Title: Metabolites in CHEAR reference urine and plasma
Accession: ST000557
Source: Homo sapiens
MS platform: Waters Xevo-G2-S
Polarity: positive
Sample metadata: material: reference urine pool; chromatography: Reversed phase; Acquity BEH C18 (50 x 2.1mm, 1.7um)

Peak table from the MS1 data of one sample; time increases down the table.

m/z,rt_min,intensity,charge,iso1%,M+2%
242.157,2.63,9.0e1,-,-,-
110.149,2.66,9.7e1,-,-,-
242.981,2.68,1.6e2,-,-,-
104.105,2.72,1.5e2,-,-,-
143.119,2.73,1.5e2,-,-,-
168.103,2.75,1.9e2,-,-,-
209.058,2.78,2.0e2,-,-,-
442.887,2.78,1.1e2,-,-,-
142.088,2.78,9.3e1,-,-,-
334.969,2.80,1.8e2,-,-,-
664.490,2.80,9.1e1,-,-,-
163.110,2.86,2.0e2,-,-,-
109.030,2.86,1.0e2,-,-,-
321.039,2.86,9.7e1,-,-,-
243.285,2.87,1.7e2,-,-,-
96.966,2.87,1.4e2,-,-,-
111.517,2.87,1.2e2,-,-,-
319.005,2.87,9.9e1,-,-,-
444.901,2.89,1.4e2,-,-,-
203.955,2.89,9.6e1,-,-,-
444.890,2.91,1.6e2,-,-,-
116.074,2.91,1.4e2,-,-,-
135.987,2.91,7.9e1,-,-,-
100.508,2.91,6.2e1,-,-,-
89.628,2.92,1.7e2,-,-,-
431.102,2.92,1.1e2,-,-,-
139.965,2.94,1.4e2,-,-,-
113.955,2.94,1.3e2,-,-,-
114.120,2.96,1.9e2,-,-,-
433.078,2.96,1.4e2,-,-,-
114.040,2.96,1.1e2,-,-,-
116.078,2.97,1.4e2,-,-,-
115.200,2.97,8.4e1,-,-,-
150.016,3.01,1.0e2,-,-,-
138.986,3.02,1.8e2,-,-,-
146.516,3.02,1.7e2,-,-,-
139.521,3.02,1.7e2,-,-,-
130.088,3.04,1.3e2,-,-,-
280.994,3.04,1.3e2,-,-,-
244.987,3.04,1.1e2,-,-,-
129.511,3.04,1.1e2,-,-,-
153.012,3.04,8.9e1,-,-,-
274.094,3.06,1.2e2,-,-,-
138.517,3.06,1.2e2,-,-,-
131.931,3.06,8.3e1,-,-,-
99.510,3.08,2.0e2,-,-,-
141.982,3.08,1.8e2,-,-,-
242.302,3.08,1.7e2,-,-,-
138.091,3.08,1.4e2,-,-,-
229.161,3.08,1.2e2,-,-,-
171.152,3.08,1.0e2,-,-,-
152.007,3.09,1.8e2,-,-,-
310.108,3.09,1.7e2,-,-,-
118.062,3.09,1.7e2,-,-,-
105.957,3.09,1.2e2,-,-,-
132.004,3.11,1.6e2,-,-,-
180.997,3.11,1.3e2,-,-,-
146.994,3.11,1.1e2,-,-,-
231.163,3.11,9.5e1,-,-,-
204.131,3.13,1.4e2,-,-,-
180.991,3.13,1.2e2,-,-,-
280.095,3.15,1.9e2,-,-,-
150.077,3.15,1.6e2,-,-,-
136.061,3.15,1.5e2,-,-,-
141.079,3.16,1.3e2,-,-,-
97.515,3.16,1.0e2,-,-,-
279.112,3.18,1.9e2,-,-,-
204.137,3.18,1.7e2,-,-,-
90.003,3.18,1.6e2,-,-,-
103.959,3.18,1.5e2,-,-,-
159.154,3.18,1.4e2,-,-,-
99.008,3.18,1.4e2,-,-,-
150.082,3.20,2.0e2,-,-,-
229.147,3.20,1.7e2,-,-,-
118.083,3.20,1.5e2,-,-,-
88.504,3.20,1.4e2,-,-,-
113.020,3.20,1.2e2,-,-,-
117.985,3.25,1.1e2,-,-,-
348.969,3.25,8.1e1,-,-,-
98.634,3.25,7.2e1,-,-,-
171.145,3.27,6.4e1,-,-,-
97.518,3.28,1.9e2,-,-,-
109.016,3.30,1.4e2,-,-,-
150.074,3.30,1.1e2,-,-,-
113.959,3.32,1.6e2,-,-,-
110.157,3.35,1.3e2,-,-,-
144.107,3.38,1.4e2,-,-,-
138.070,3.40,1.3e2,-,-,-
152.022,3.42,1.1e2,-,-,-
603.521,3.44,1.7e2,-,-,-
105.951,3.44,1.3e2,-,-,-
99.015,3.46,9.5e1,-,-,-
317.045,3.49,1.7e2,-,-,-
353.068,3.49,9.1e1,-,-,-
109.027,3.51,1.7e2,-,-,-
603.508,3.51,1.6e2,-,-,-
291.908,3.51,8.3e1,-,-,-
131.119,3.52,9.8e1,-,-,-
110.153,3.54,1.3e2,-,-,-
132.077,3.56,1.7e2,-,-,-
290.848,3.63,1.2e2,-,-,-
575.495,3.64,1.1e2,-,-,-
279.106,3.64,1.0e2,-,-,-
113.109,3.69,2.0e2,-,-,-
940.866,3.77,1.3e2,-,-,-
1050.793,3.77,1.1e2,-,-,-
770.797,3.78,2.0e2,-,-,-
90.979,3.78,2.0e2,-,-,-
872.791,3.78,1.8e2,-,-,-
1178.721,3.80,1.8e2,-,-,-
736.843,3.80,1.5e2,-,-,-
948.789,3.80,1.2e2,-,-,-
804.902,3.80,1.2e2,-,-,-
703.867,3.80,1.2e2,-,-,-
1076.813,3.82,1.9e2,-,-,-
668.860,3.85,1.3e2,-,-,-
103.954,3.88,2.0e2,-,-,-
587.553,3.88,1.8e2,-,-,-
559.495,3.97,7.3e1,-,-,-
269.117,4.00,1.5e2,-,-,-
109.028,4.00,1.3e2,-,-,-
90.007,4.02,9.4e1,-,-,-
114.064,4.02,8.3e1,-,-,-
109.018,4.11,1.7e2,-,-,-
575.494,4.11,1.3e2,-,-,-
110.528,4.13,2.0e2,-,-,-
750.487,4.13,1.2e2,-,-,-
235.098,4.16,9.9e1,-,-,-
194.130,4.16,7.9e1,-,-,-
96.967,4.16,7.0e1,-,-,-
138.994,4.18,9.9e1,-,-,-
337.105,4.18,9.0e1,-,-,-
108.072,4.19,1.0e2,-,-,-
107.060,4.19,8.2e1,-,-,-
110.153,4.23,1.8e2,-,-,-
203.623,4.23,1.2e2,-,-,-
575.493,4.23,9.1e1,-,-,-
172.958,4.23,7.7e1,-,-,-
102.031,4.24,2.0e2,-,-,-
98.996,4.24,1.0e2,-,-,-
243.283,4.26,2.0e2,-,-,-
243.115,4.28,1.4e2,-,-,-
194.124,4.30,1.4e2,-,-,-
96.962,4.31,1.3e2,-,-,-
133.062,4.33,1.5e2,-,-,-
90.001,4.33,9.5e1,-,-,-
291.895,4.33,7.9e1,-,-,-
139.980,4.33,7.9e1,-,-,-
130.068,4.33,7.5e1,-,-,-
141.992,4.33,7.5e1,-,-,-
174.085,4.33,7.1e1,-,-,-
141.987,4.35,2.0e2,-,-,-
193.942,4.35,1.4e2,-,-,-
243.279,4.35,1.1e2,-,-,-
109.032,4.35,8.5e1,-,-,-
182.967,4.37,1.3e2,-,-,-
138.494,4.37,9.3e1,-,-,-
301.092,4.37,8.0e1,-,-,-
675.257,4.38,1.3e2,-,-,-
135.997,4.38,7.0e1,-,-,-
90.509,4.38,5.4e1,-,-,-
224.133,4.40,1.2e2,-,-,-
113.970,4.40,1.1e2,-,-,-
90.011,4.42,8.1e1,-,-,-
122.546,4.42,6.9e1,-,-,-
131.532,4.44,1.7e2,-,-,-
81.520,4.45,1.6e2,-,-,-
103.950,4.45,1.5e2,-,-,-
239.930,4.45,1.2e2,-,-,-
136.064,4.45,1.1e2,-,-,-
147.930,4.45,7.5e1,-,-,-
221.026,4.49,1.6e2,-,-,-
96.963,4.49,1.5e2,-,-,-
243.277,4.49,1.3e2,-,-,-
131.538,4.49,1.2e2,-,-,-
99.511,4.49,8.7e1,-,-,-
195.995,4.50,9.4e1,-,-,-
243.292,4.52,1.3e2,-,-,-
105.957,4.52,1.1e2,-,-,-
280.100,4.52,8.5e1,-,-,-
236.958,4.54,7.2e1,-,-,-
234.967,4.55,1.7e2,-,-,-
274.096,4.57,1.8e2,-,-,-
88.514,4.57,8.8e1,-,-,-
224.116,4.59,1.5e2,-,-,-
243.283,4.59,1.3e2,-,-,-
154.989,4.59,1.2e2,-,-,-
110.533,4.59,1.1e2,-,-,-
133.990,4.59,6.1e1,-,-,-
183.006,4.60,1.2e2,-,-,-
319.122,4.62,1.2e2,-,-,-
171.155,4.62,1.2e2,-,-,-
149.060,4.64,1.2e2,-,-,-
122.557,4.64,9.0e1,-,-,-
110.150,4.66,2.0e2,-,-,-
154.982,4.68,1.3e2,-,-,-
224.142,4.68,8.9e1,-,-,-
193.922,4.69,1.6e2,-,-,-
147.932,4.69,1.2e2,-,-,-
136.062,4.69,5.3e1,-,-,-
224.131,4.71,1.3e2,-,-,-
194.109,4.71,1.2e2,-,-,-
565.571,4.73,9.6e1,-,-,-
105.951,4.73,9.3e1,-,-,-
119.012,4.73,7.0e1,-,-,-
81.521,4.74,1.5e2,-,-,-
122.548,4.74,1.4e2,-,-,-
90.006,4.78,1.5e2,-,-,-
109.030,4.78,1.2e2,-,-,-
90.507,4.78,7.5e1,-,-,-
291.914,4.80,1.9e2,-,-,-
96.960,4.80,1.9e2,-,-,-
234.950,4.80,1.8e2,-,-,-
99.513,4.80,1.8e2,-,-,-
183.995,4.80,1.5e2,-,-,-
239.938,4.80,1.4e2,-,-,-
99.014,4.80,1.4e2,-,-,-
133.065,4.81,1.5e2,-,-,-
92.968,4.81,1.1e2,-,-,-
195.990,4.81,9.2e1,-,-,-
98.525,4.83,1.6e2,-,-,-
194.133,4.83,7.8e1,-,-,-
138.494,4.83,5.9e1,-,-,-
103.958,4.85,1.8e2,-,-,-
223.989,4.85,1.7e2,-,-,-
94.046,4.85,3.9e1,-,-,-
183.984,4.86,1.4e2,-,-,-
171.155,4.86,8.5e1,-,-,-
282.904,4.86,5.4e1,-,-,-
158.006,4.88,5.7e1,-,-,-
118.086,4.90,1.3e2,-,-,-
125.988,4.91,1.5e2,-,-,-
139.981,4.91,1.4e2,-,-,-
196.000,4.91,9.2e1,-,-,-
109.527,4.91,6.0e1,-,-,-
537.536,4.91,5.4e1,-,-,-
141.984,4.93,8.9e1,-,-,-
118.092,4.95,1.7e2,-,-,-
105.956,4.95,1.1e2,-,-,-
184.990,4.95,9.8e1,-,-,-
224.123,4.96,1.9e2,-,-,-
172.957,4.96,1.3e2,-,-,-
110.147,4.96,1.1e2,-,-,-
178.990,4.96,8.9e1,-,-,-
293.858,4.96,8.2e1,-,-,-
137.969,4.99,1.4e2,-,-,-
182.966,4.99,1.1e2,-,-,-
126.972,4.99,7.6e1,-,-,-
183.979,5.00,1.3e2,-,-,-
178.124,5.00,6.2e1,-,-,-
114.072,5.00,5.6e1,-,-,-
242.266,5.02,1.8e2,-,-,-
138.001,5.02,1.6e2,-,-,-
158.966,5.02,9.5e1,-,-,-
142.965,5.02,8.8e1,-,-,-
138.999,5.04,1.4e2,-,-,-
348.866,5.05,5.4e1,-,-,-
154.998,5.07,1.6e2,-,-,-
141.563,5.07,1.4e2,-,-,-
154.968,5.07,1.1e2,-,-,-
99.017,5.09,1.6e2,-,-,-
110.160,5.10,1.2e2,-,-,-
182.957,5.10,9.4e1,-,-,-
279.114,5.12,1.7e2,-,-,-
229.155,5.12,1.5e2,-,-,-
162.073,5.12,1.3e2,-,-,-
97.515,5.12,9.6e1,-,-,-
137.962,5.12,9.5e1,-,-,-
291.929,5.12,7.2e1,-,-,-
99.516,5.14,1.6e2,-,-,-
172.963,5.14,5.8e1,-,-,-
182.965,5.16,1.9e2,-,-,-
112.027,5.16,1.2e2,-,-,-
243.287,5.17,1.8e2,-,-,-
111.521,5.17,1.5e2,-,-,-
169.068,5.19,8.8e1,-,-,-
234.942,5.21,1.8e2,-,-,-
113.973,5.21,1.2e2,-,-,-
282.916,5.21,6.9e1,-,-,-
110.531,5.22,1.6e2,-,-,-
102.536,5.22,1.2e2,-,-,-
172.953,5.22,1.1e2,-,-,-
108.023,5.22,8.0e1,-,-,-
109.522,5.22,7.6e1,-,-,-
113.960,5.24,1.9e2,-,-,-
224.131,5.24,9.3e1,-,-,-
183.164,5.24,8.1e1,-,-,-
223.986,5.26,1.9e2,-,-,-
204.142,5.27,1.1e2,-,-,-
204.167,5.30,1.8e2,-,-,-
138.997,5.31,1.6e2,-,-,-
139.978,5.31,9.3e1,-,-,-
96.961,5.33,2.0e2,-,-,-
224.000,5.33,1.1e2,-,-,-
174.092,5.35,1.0e2,-,-,-
102.535,5.35,7.4e1,-,-,-
243.292,5.36,1.7e2,-,-,-
119.018,5.36,1.1e2,-,-,-
280.098,5.36,1.0e2,-,-,-
88.511,5.36,8.7e1,-,-,-
180.992,5.38,1.3e2,-,-,-
97.512,5.38,9.1e1,-,-,-
229.152,5.40,1.6e2,-,-,-
108.068,5.40,9.8e1,-,-,-
90.510,5.40,9.6e1,-,-,-
224.140,5.40,7.6e1,-,-,-
109.031,5.41,1.5e2,-,-,-
223.993,5.41,1.4e2,-,-,-
125.992,5.43,1.3e2,-,-,-
122.550,5.43,1.2e2,-,-,-
189.057,5.43,8.3e1,-,-,-
139.000,5.45,1.2e2,-,-,-
219.132,5.46,1.1e2,-,-,-
125.984,5.48,1.5e2,-,-,-
203.133,5.48,8.0e1,-,-,-
130.085,5.52,1.8e2,-,-,-
247.139,5.53,1.6e2,-,-,-
183.991,5.53,1.5e2,-,-,-
81.517,5.53,1.4e2,-,-,-
111.521,5.53,1.1e2,-,-,-
175.134,5.55,2.0e2,-,-,-
167.010,5.55,1.1e2,-,-,-
130.096,5.55,1.1e2,-,-,-
110.532,5.58,1.5e2,-,-,-
138.991,5.58,1.5e2,-,-,-
221.022,5.60,9.2e1,-,-,-
301.074,5.60,8.5e1,-,-,-
139.964,5.62,1.8e2,-,-,-
137.966,5.62,1.3e2,-,-,-
90.528,5.62,1.3e2,-,-,-
154.989,5.64,2.0e2,-,-,-
97.516,5.64,1.4e2,-,-,-
90.523,5.66,1.0e2,-,-,-
89.629,5.67,8.9e1,-,-,-
224.128,5.69,1.8e2,-,-,-
108.572,5.69,1.6e2,-,-,-
90.014,5.69,1.6e2,-,-,-
97.083,5.69,1.0e2,-,-,-
88.510,5.71,1.6e2,-,-,-
107.063,5.71,1.3e2,-,-,-
102.541,5.72,1.2e2,-,-,-
98.996,5.72,1.1e2,-,-,-
222.110,5.74,1.7e2,-,-,-
112.026,5.74,1.6e2,-,-,-
177.146,5.74,1.3e2,-,-,-
99.009,5.76,1.5e2,-,-,-
131.575,5.77,1.9e2,-,-,-
224.133,5.77,1.7e2,-,-,-
179.142,5.77,1.7e2,-,-,-
113.959,5.77,1.7e2,-,-,-
234.966,5.77,1.7e2,-,-,-
145.575,5.77,1.6e2,-,-,-
131.578,5.79,1.8e2,-,-,-
96.966,5.81,2.0e2,-,-,-
182.953,5.82,1.4e2,-,-,-
109.523,5.82,1.3e2,-,-,-
99.517,5.84,2.0e2,-,-,-
111.080,5.84,1.6e2,-,-,-
141.988,5.84,1.5e2,-,-,-
154.969,5.84,1.1e2,-,-,-
172.957,5.84,1.0e2,-,-,-
111.522,5.86,7.8e1,-,-,-
183.987,5.87,1.8e2,-,-,-
234.959,5.87,1.4e2,-,-,-
224.125,5.87,1.4e2,-,-,-
110.532,5.87,1.4e2,-,-,-
221.023,5.87,1.2e2,-,-,-
118.088,5.87,1.1e2,-,-,-
139.962,5.89,1.5e2,-,-,-
288.122,5.89,1.5e2,-,-,-
109.032,5.89,1.4e2,-,-,-
159.972,5.89,7.8e1,-,-,-
223.997,5.91,1.7e2,-,-,-
92.968,5.91,1.4e2,-,-,-
174.091,5.91,9.2e1,-,-,-
110.149,5.93,1.7e2,-,-,-
158.966,5.93,1.0e2,-,-,-
107.060,5.93,6.9e1,-,-,-
170.070,5.95,1.8e2,-,-,-
125.983,5.96,1.9e2,-,-,-
113.957,5.96,1.7e2,-,-,-
88.508,5.96,1.6e2,-,-,-
183.161,5.96,1.5e2,-,-,-
171.152,5.96,1.2e2,-,-,-
122.545,5.98,1.8e2,-,-,-
154.995,6.00,1.6e2,-,-,-
110.160,6.00,8.9e1,-,-,-
84.079,6.00,5.9e1,-,-,-
171.142,6.02,9.1e1,-,-,-
110.081,6.03,8.4e1,-,-,-
337.108,6.05,1.5e2,-,-,-
171.161,6.05,8.2e1,-,-,-
154.980,6.07,1.5e2,-,-,-
221.019,6.07,1.3e2,-,-,-
89.627,6.07,1.2e2,-,-,-
167.006,6.08,1.6e2,-,-,-
99.508,6.08,1.4e2,-,-,-
157.074,6.08,7.0e1,-,-,-
171.096,6.10,1.2e2,-,-,-
229.131,6.10,1.1e2,-,-,-
